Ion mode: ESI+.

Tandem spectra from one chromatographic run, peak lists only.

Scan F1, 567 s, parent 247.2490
m/z: 77.044 79.056 83.077 84.062 85.045 89.104 91.055 93.071 107.064 107.081 108.070 118.068 124.092 125.088 132.078 136.997 149.092 162.975 176.065 178.958 192.988 203.074
Abundance: 1250 1991 764 625 555 533 2661 7617 2222 718 555 533 10000 602 1389 1065 1505 555 787 1573 533 555

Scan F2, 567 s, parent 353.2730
m/z: 79.052 81.072 91.058 93.074 95.051 95.090 97.103 99.067 105.072 107.088 109.069 119.088 121.098 123.119 133.103 145.102 165.123 165.133 166.135 175.153 292.250 335.246
Abundance: 1407 4846 3660 6475 2148 4060 1393 1141 2712 3113 6489 1097 3298 1837 1349 1586 2820 10000 1897 978 1868 1467

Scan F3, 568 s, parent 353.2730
m/z: 67.058 77.013 81.073 91.058 93.075 95.052 95.089 97.050 97.075 97.104 99.066 103.057 105.073 107.090 109.068 109.104 111.123 117.073 123.083 161.098 165.132 185.141
Abundance: 1848 1848 6567 7622 5972 4324 10000 2937 2673 3135 3665 3235 2905 5117 7988 5928 1947 2079 2573 3564 9341 2013

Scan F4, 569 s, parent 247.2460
m/z: 77.042 77.999 83.061 93.072 105.072 107.062 107.085 124.091 125.097 128.060 132.910 136.077 145.054 148.091 150.912 191.003 206.139
Abundance: 545 566 1111 501 1438 1285 588 10000 1394 980 1416 523 697 1351 588 479 479

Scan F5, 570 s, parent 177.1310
m/z: 77.042 78.050 79.056 91.058 92.059 93.074 103.058 104.062 105.073 107.052 115.057 116.066 117.074 119.089 121.068 122.076 128.064 129.072 133.106 134.112 137.099 146.074
Abundance: 3164 552 1520 10000 1686 753 1403 1664 4905 2141 3008 533 4246 5811 586 2250 1349 778 828 892 1025 608

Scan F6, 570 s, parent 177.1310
m/z: 77.041 78.049 79.056 91.057 92.061 103.058 104.065 105.073 107.053 115.058 116.062 117.074 118.079 119.090 121.068 122.076 128.066 129.075 131.089 133.104 137.100 147.083
Abundance: 2311 427 848 10000 674 2286 897 4968 2001 2365 420 1765 641 5562 512 1918 989 798 702 782 765 775

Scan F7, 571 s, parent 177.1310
m/z: 65.045 77.042 79.058 91.057 92.061 93.074 103.057 105.074 107.052 115.056 117.072 119.089 120.092 121.068 122.075 128.066 129.074 133.104 134.112 135.081 137.100 145.070
Abundance: 561 2375 837 10000 883 1079 1827 4534 1112 2156 2296 6323 564 991 1683 1389 1004 1086 873 679 869 1021

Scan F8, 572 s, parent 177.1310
m/z: 77.042 78.049 79.058 91.057 92.064 93.072 103.058 105.072 106.077 107.052 115.058 117.074 118.080 119.088 120.093 122.076 128.067 129.072 131.090 133.104 134.114 137.094
Abundance: 2166 953 1221 10000 662 614 2155 4541 540 1757 2189 2500 722 4661 733 1555 614 1119 774 1935 604 688

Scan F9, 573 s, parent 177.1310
m/z: 77.042 79.056 91.057 93.073 103.057 104.067 105.073 108.084 115.058 117.072 119.087 120.092 121.068 122.072 128.061 129.067 131.090 133.103 134.117 137.103 147.083 161.098
Abundance: 3555 1100 10000 494 1371 1020 4150 598 3069 2678 4973 654 662 1466 677 908 773 869 486 980 670 566

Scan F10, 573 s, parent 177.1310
m/z: 77.042 78.050 79.060 80.972 91.057 103.061 104.066 105.072 106.074 107.050 115.058 117.073 119.088 121.069 121.107 122.074 128.061 129.076 130.077 131.093 133.100 133.112
Abundance: 2686 1222 1790 1067 10000 1360 1566 5093 1222 3958 3555 1537 4836 1807 947 1738 2771 3596 1377 1635 999 981

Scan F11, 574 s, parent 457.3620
m/z: 83.090 91.059 121.066 200.064 213.020 230.246 230.262 261.135 311.880 326.882 457.356
Abundance: 242 180 281 234 258 203 180 414 586 195 10000

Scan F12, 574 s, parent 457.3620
m/z: 111.109 113.023 115.057 117.108 148.116 164.876 201.126 261.151 351.053 393.295 457.356
Abundance: 225 215 309 440 225 215 206 225 290 234 10000

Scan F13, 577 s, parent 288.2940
m/z: 77.039 88.079 102.094 104.062 105.038 106.093 151.057 152.064 156.973 159.066 163.139 166.974 167.044 176.067 177.062 177.075 178.065 180.116 203.076 204.084 225.097 232.078
Abundance: 1008 2178 1572 524 2017 2460 1915 585 524 605 524 565 665 10000 1254 4072 766 1129 9292 8330 605 3730

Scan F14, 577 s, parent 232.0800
m/z: 116.043 118.071 126.039 150.049 151.061 152.062 152.101 166.084 176.064 177.068 178.086 186.057 189.076 202.076 203.078 204.089 206.102 232.082
Abundance: 1342 692 1301 1135 4678 2311 526 650 10000 4399 2588 401 443 996 8105 4358 512 1577

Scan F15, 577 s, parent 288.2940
m/z: 75.023 77.044 88.079 101.078 104.053 105.027 105.033 105.039 129.035 142.980 151.052 151.133 176.068 177.073 177.115 178.081 202.074 203.078 204.085 205.092 232.077 288.293
Abundance: 1672 1625 3152 589 892 1465 1111 2026 1449 637 732 748 6514 7339 605 1179 1306 7217 10000 1242 3853 1130

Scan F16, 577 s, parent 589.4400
m/z: 107.087 157.094 170.113 182.102 186.090 330.122 339.286 363.405 386.284 548.366 589.435
Abundance: 75 72 72 81 84 68 72 96 168 75 10000

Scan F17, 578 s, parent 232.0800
m/z: 126.041 150.054 151.057 152.069 175.051 176.066 177.074 178.082 201.056 202.074 203.079 204.084 232.077
Abundance: 558 465 2830 1136 472 10000 2725 772 1355 505 6890 1953 1482

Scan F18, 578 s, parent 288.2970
m/z: 70.069 77.043 79.056 85.114 88.079 89.088 105.037 106.094 151.057 167.097 175.054 176.069 177.076 178.065 178.085 201.058 203.078 204.086 205.087 232.075 233.087 288.297
Abundance: 920 3267 575 460 2135 443 3562 1642 920 558 558 5269 7886 985 2561 542 4910 10000 1445 3267 887 1166

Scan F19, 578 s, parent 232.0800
m/z: 77.043 99.026 107.059 130.035 150.047 151.058 152.063 154.030 165.069 175.057 176.065 177.075 178.074 179.080 202.072 203.078 204.084 232.080
Abundance: 707 688 615 413 618 5894 1947 717 422 698 10000 2333 1285 413 881 9121 2966 1139

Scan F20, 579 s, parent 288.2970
m/z: 70.069 77.044 83.061 88.079 98.983 104.050 105.037 106.089 122.087 140.953 151.061 156.972 165.075 176.066 177.074 178.078 202.073 203.076 204.085 204.178 205.068 232.079
Abundance: 1281 1299 772 1544 1702 1666 3860 4824 895 877 1842 842 1526 9160 10000 3035 1526 8896 7666 1228 859 6035

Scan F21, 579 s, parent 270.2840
m/z: 71.092 85.098 95.087 102.095 115.968 116.104 117.112 131.129 138.954 151.056 152.066 158.165 172.186 176.073 177.078 195.088 202.078 203.080 204.082 232.076 257.119 270.284
Abundance: 740 719 613 4675 571 782 1735 571 762 1438 635 550 571 6982 2559 592 1058 6367 1755 2220 656 10000

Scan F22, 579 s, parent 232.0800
m/z: 77.046 144.051 151.059 152.066 155.039 176.046 176.067 177.057 177.075 202.071 203.079 203.183 204.083 206.104 232.078
Abundance: 765 736 4790 779 505 577 10000 779 5269 2856 5312 577 1862 433 1832

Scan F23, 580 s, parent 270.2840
m/z: 83.091 85.092 88.082 93.078 95.087 100.081 102.093 112.118 116.112 130.122 139.950 150.074 151.059 157.105 165.075 176.065 177.078 202.069 202.158 203.077 210.105 270.284
Abundance: 712 3606 1115 854 688 641 5005 1234 2252 1637 617 925 665 617 688 2112 1519 925 1163 1969 1495 10000

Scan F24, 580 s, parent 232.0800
m/z: 76.023 77.037 78.986 94.069 100.020 101.045 105.034 107.063 108.054 116.051 126.031 150.054 151.057 152.062 152.921 153.861 176.063 177.069 190.074 202.077 203.075 204.086
Abundance: 880 638 660 528 616 550 682 550 550 924 484 484 4512 2620 550 1584 10000 2905 1034 1936 6689 4644

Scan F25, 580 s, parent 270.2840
m/z: 102.093 105.042 116.109 130.120 138.957 151.050 153.071 163.066 175.060 176.059 176.067 176.075 177.050 177.076 183.071 203.073 204.086 232.082 233.079 270.280
Abundance: 3074 536 7178 536 557 742 536 454 454 495 1355 495 495 577 557 4104 1588 1465 598 10000

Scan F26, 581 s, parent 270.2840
m/z: 58.031 69.073 71.054 81.074 88.077 89.088 92.060 102.092 116.108 117.076 125.102 130.128 144.047 178.083 186.068 186.185 196.939 199.919 202.066 203.077 204.087 270.283
Abundance: 654 581 629 1453 1719 581 1332 7021 1235 557 557 605 581 605 629 605 1477 799 799 605 2058 10000

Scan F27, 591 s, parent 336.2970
m/z: 72.046 79.055 81.074 93.074 95.089 97.068 100.081 105.071 107.086 109.068 109.104 114.097 119.087 132.975 145.108 154.126 157.060 165.132 179.144 258.900 279.206 291.244
Abundance: 4905 2830 7383 2546 4221 2642 3208 2786 2971 10000 3042 2524 1746 2571 2808 2217 4246 5049 2996 2524 2029 2358

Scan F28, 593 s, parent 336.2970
m/z: 67.058 69.073 72.050 77.041 79.057 81.072 91.059 93.073 95.090 105.076 107.090 109.104 111.086 119.089 121.105 133.107 135.084 149.041 156.136 166.125 179.145 296.327
Abundance: 3005 2124 1245 3691 3025 4014 2489 3840 10000 3069 1523 3799 1781 1866 1204 2189 1674 1180 1073 2274 1202 1609

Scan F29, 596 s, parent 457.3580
m/z: 72.086 77.044 97.025 116.062 117.063 130.072 140.087 145.101 157.081 289.131 293.811 299.235 369.261
Abundance: 8331 9169 6111 10000 6389 7500 6111 7223 6943 9446 6111 8331 6943

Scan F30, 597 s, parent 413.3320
m/z: 85.049 97.050 101.046 116.056 129.957 158.959 172.130 211.973 270.119 292.180 298.233 305.106 336.870 358.857 371.132 413.331
Abundance: 935 358 436 3210 514 468 374 358 343 389 343 358 483 592 358 10000

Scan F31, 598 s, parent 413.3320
m/z: 60.991 61.014 83.095 86.099 88.023 89.041 104.107 113.086 116.056 117.055 164.926 172.117 184.074 212.171 226.264 231.216 234.196 272.999 372.126 413.329
Abundance: 263 334 311 609 538 275 287 287 3406 299 430 538 562 275 287 370 334 442 287 10000

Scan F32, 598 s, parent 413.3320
m/z: 88.027 95.087 109.100 111.062 116.044 116.057 117.072 122.109 125.089 139.078 161.102 211.964 218.031 257.985 330.253 358.882 413.328
Abundance: 920 349 492 349 349 857 365 936 476 714 920 778 349 381 1508 349 10000

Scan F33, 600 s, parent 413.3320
m/z: 88.029 94.074 104.059 105.078 113.084 116.058 123.086 127.098 145.114 149.102 170.962 184.080 184.130 255.106 314.279 373.114 399.016 411.288 413.327
Abundance: 544 342 746 1120 746 2192 373 358 389 358 404 482 389 420 482 342 420 606 10000

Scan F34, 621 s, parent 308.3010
m/z: 72.049 73.055 77.040 81.074 91.058 93.072 95.091 100.079 107.088 109.106 114.093 119.091 133.103 142.126 156.136 165.132 181.088 182.159 196.116 209.874 268.908 270.280
Abundance: 10000 441 2646 721 1500 814 4985 2646 912 1014 3647 809 912 1721 485 676 706 544 559 1382 1956 721

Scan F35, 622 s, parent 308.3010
m/z: 69.074 72.048 79.060 81.072 91.057 93.069 95.088 98.102 100.082 114.091 128.102 142.130 154.127 209.882 227.894 266.918 270.289
Abundance: 414 10000 881 1503 1348 2449 1270 712 1024 2422 1122 1036 453 881 829 583 583

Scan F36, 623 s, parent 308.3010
m/z: 72.047 77.039 79.058 81.075 84.085 87.069 91.050 93.073 95.087 114.091 121.105 125.103 133.103 134.107 142.127 198.180 209.883 249.180 262.219 268.279
Abundance: 10000 566 2015 1278 764 435 501 1172 1726 988 764 527 1238 685 817 501 1094 619 1436 474

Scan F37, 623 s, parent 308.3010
m/z: 55.058 72.048 77.038 79.057 81.077 83.089 95.089 100.080 109.113 110.075 112.122 114.096 117.070 123.049 123.119 128.106 128.960 135.050 161.097 170.151 216.951 271.929
Abundance: 1647 10000 663 582 1326 944 944 2129 502 502 783 5723 522 542 602 923 783 522 623 522 643 602

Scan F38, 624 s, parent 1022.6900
m/z: 199.183 201.130 215.107 227.172 227.184 228.188 229.126 325.189 328.194 338.241 342.197 356.246 360.218 423.266 441.275 451.317 455.282 469.336 582.419 669.439 681.475 685.462
Abundance: 10000 2240 2224 4028 9419 1975 3435 2108 4065 5874 3469 8315 2754 2837 5776 5093 2109 7119 3005 2207 2423 2573

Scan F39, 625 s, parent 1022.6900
m/z: 86.099 130.051 199.185 201.127 227.179 229.125 245.195 269.194 283.210 296.196 328.196 328.246 338.234 356.249 441.269 451.325 469.334 470.340 554.362 582.405 685.453 1022.686
Abundance: 3669 1935 2290 4866 6118 3879 2617 2091 3940 2446 6118 2703 10000 7495 9429 4028 7114 1849 1937 2100 2006 1906

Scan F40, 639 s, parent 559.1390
m/z: 208.032 212.996 237.246 268.012 328.067 386.059 402.181 485.112 519.266 559.139
Abundance: 112 52 83 95 52 114 52 187 50 10000

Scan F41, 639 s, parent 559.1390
m/z: 108.086 221.117 236.230 281.057 403.717 476.949 487.842 549.447 549.482 550.161 559.139
Abundance: 73 55 132 58 68 52 61 163 163 56 10000

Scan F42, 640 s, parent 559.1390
m/z: 236.236 552.641 559.137
Abundance: 70 58 10000

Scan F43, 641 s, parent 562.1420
m/z: 67.089 109.100 147.094 147.127 164.928 187.085 246.871 303.180 311.217 336.325 339.897 340.179 353.340 470.387 486.343 530.439 562.142
Abundance: 315 277 352 315 302 289 843 340 277 340 277 277 277 327 340 340 10000

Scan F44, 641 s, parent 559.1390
m/z: 209.043 550.395 559.139
Abundance: 68 60 10000

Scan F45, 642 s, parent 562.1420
m/z: 73.032 119.089 124.941 127.038 133.102 137.093 153.058 164.929 195.138 276.885 291.197 367.805 501.378 515.329 544.551 562.147
Abundance: 1599 651 2604 917 681 769 651 1599 1006 799 1982 651 710 858 799 10000

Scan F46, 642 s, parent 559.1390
m/z: 135.121 223.104 236.246 398.906 559.140
Abundance: 95 55 145 51 10000

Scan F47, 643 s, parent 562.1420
m/z: 95.094 202.131 271.248 276.299 278.822 309.326 354.339 406.068 439.812 441.897 461.185 467.313 495.333 547.368 560.406 562.139
Abundance: 595 730 648 676 648 1000 622 1027 676 1216 757 622 1054 1135 622 10000

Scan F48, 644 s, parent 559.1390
m/z: 81.078 82.062 133.067 135.082 165.067 198.159 209.036 236.242 237.238 314.153 370.217 399.139 405.077 437.463 451.395 495.741 546.360 548.567 550.318 559.140
Abundance: 205 121 131 107 107 135 112 424 145 103 112 243 117 103 285 126 201 149 163 10000

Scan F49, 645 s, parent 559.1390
m/z: 54.068 81.072 89.064 99.860 107.088 109.105 110.070 191.107 236.231 236.249 238.245 244.258 283.033 332.717 334.311 337.256 441.228 482.800 513.356 515.320 533.305 559.140
Abundance: 601 656 656 4863 683 656 601 1066 743 3054 1366 601 765 738 656 601 683 656 4617 601 1257 10000

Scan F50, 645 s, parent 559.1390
m/z: 116.072 121.108 122.042 128.061 169.014 222.133 232.256 236.245 237.259 360.325 377.220 398.127 441.170 444.301 489.558 559.137
Abundance: 735 360 510 390 435 360 435 1320 405 525 420 390 435 615 345 10000

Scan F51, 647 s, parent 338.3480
m/z: 69.075 77.042 79.059 81.073 82.077 83.050 83.087 86.063 86.094 88.078 93.076 95.087 96.954 97.104 100.080 100.117 107.090 109.102 121.101 125.101 128.113 135.123
Abundance: 3350 707 4131 8379 1289 2029 10000 1588 975 1006 1462 1919 1069 3806 2847 1195 2957 3396 707 723 1321 1949

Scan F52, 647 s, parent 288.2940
m/z: 57.075 70.065 85.105 88.079 89.079 89.089 102.097 106.089 108.978 131.077 131.171 138.971 148.107 154.082 194.099 198.032 203.061 216.139 226.251 244.174 270.282 274.201
Abundance: 661 1240 1377 10000 1653 937 634 2590 744 799 799 826 1047 1074 606 717 1901 1405 606 1405 2341 661

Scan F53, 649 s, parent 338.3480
m/z: 69.073 72.081 77.042 79.056 81.074 83.088 85.105 86.063 86.099 91.058 93.074 95.088 97.069 97.103 100.114 107.087 109.102 111.082 121.104 135.119 139.121 149.133
Abundance: 7305 2162 1331 3271 8354 5361 2120 2467 1483 3784 7954 10000 5015 5610 1483 3879 3479 2037 4211 2411 1219 1261

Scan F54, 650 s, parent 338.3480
m/z: 67.058 69.073 77.038 79.056 81.063 81.072 83.089 85.106 91.057 93.074 95.088 97.069 97.104 100.079 105.075 107.088 109.105 111.085 111.120 121.105 135.136 139.116
Abundance: 2357 2483 2346 4502 1416 4153 10000 1638 1929 5991 6543 5684 5483 1818 2219 2283 4343 1586 1775 3127 1448 1595

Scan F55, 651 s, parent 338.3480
m/z: 67.056 69.068 69.077 79.058 81.066 81.074 83.089 84.094 91.059 93.074 95.089 97.069 97.103 100.079 107.087 109.104 111.086 111.118 114.097 121.104 122.101 135.121
Abundance: 3323 3472 2384 7886 3262 6309 7476 3140 2771 9175 7686 2634 10000 2419 9541 4763 3186 3201 3936 7549 2527 4348

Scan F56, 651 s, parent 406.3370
m/z: 109.108 129.043 136.083 137.067 157.105 165.024 184.085 193.030 203.037 236.170 250.177 273.101 305.995 316.338 340.300 360.328 360.366 361.335
Abundance: 878 1069 878 954 878 2328 916 878 992 878 3311 916 916 1145 992 10000 878 2405

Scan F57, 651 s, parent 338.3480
m/z: 67.058 69.073 72.081 77.042 79.057 81.073 83.089 86.063 91.057 93.074 95.090 97.070 97.104 98.110 100.079 107.088 109.105 111.085 111.121 121.103 135.122 296.335
Abundance: 2136 4094 2283 2996 4084 4929 10000 1759 4744 8638 7173 3508 8555 2598 4922 4922 4126 2576 2230 3381 2324 1969

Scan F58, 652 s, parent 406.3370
m/z: 81.021 91.057 95.091 109.104 109.130 125.003 125.110 149.127 161.046 165.027 175.157 182.017 184.078 250.177 298.204 335.345 360.335 361.325 362.345 387.180 390.090 391.208
Abundance: 697 697 577 3726 529 721 601 649 577 1418 553 793 601 553 577 793 10000 2764 529 577 553 817

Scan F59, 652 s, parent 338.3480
m/z: 67.057 69.073 77.041 79.057 81.074 83.088 91.057 93.072 95.089 96.093 97.067 97.104 98.108 100.080 107.086 109.102 111.083 111.121 121.105 125.101 135.121 338.347
Abundance: 1636 5181 1976 4990 5503 10000 2656 9150 9224 1405 4360 6514 2146 1730 4658 4966 3672 1337 4207 1508 3152 1456

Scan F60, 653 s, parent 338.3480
m/z: 67.057 69.074 71.088 79.058 81.073 83.089 86.063 86.101 91.057 93.072 94.076 95.089 97.069 97.104 100.079 107.087 109.106 111.084 114.093 121.105 135.121 296.333
Abundance: 2507 4272 1775 5142 4602 10000 1487 1497 3369 6958 1809 8149 4272 6929 2588 6870 3188 1594 2183 2803 3491 2087

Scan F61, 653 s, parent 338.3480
m/z: 67.056 69.073 71.088 79.058 81.074 83.053 83.088 86.065 91.059 93.073 95.089 97.069 97.104 100.079 107.088 109.095 109.106 111.083 114.095 121.103 135.120 149.137
Abundance: 2612 4614 1886 6572 6172 1671 9106 1868 3169 10000 7896 3279 4558 2681 8022 2494 1455 2484 1737 5391 4678 2129

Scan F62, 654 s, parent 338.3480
m/z: 67.059 69.073 71.089 79.058 81.073 83.089 85.105 86.064 91.058 93.072 95.089 97.069 97.105 100.079 107.089 109.104 111.083 114.095 121.105 125.097 135.118 149.136
Abundance: 2490 7251 2249 6504 5195 9307 2791 3223 3350 9683 10000 3774 8755 3909 7598 4268 3647 2152 5039 3870 3464 4180

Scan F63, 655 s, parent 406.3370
m/z: 60.084 85.105 105.083 107.094 116.056 123.115 125.000 165.026 173.062 184.082 192.137 211.028 335.341 360.332 361.336 362.332
Abundance: 608 540 3267 518 496 518 608 630 518 563 743 563 496 10000 789 721
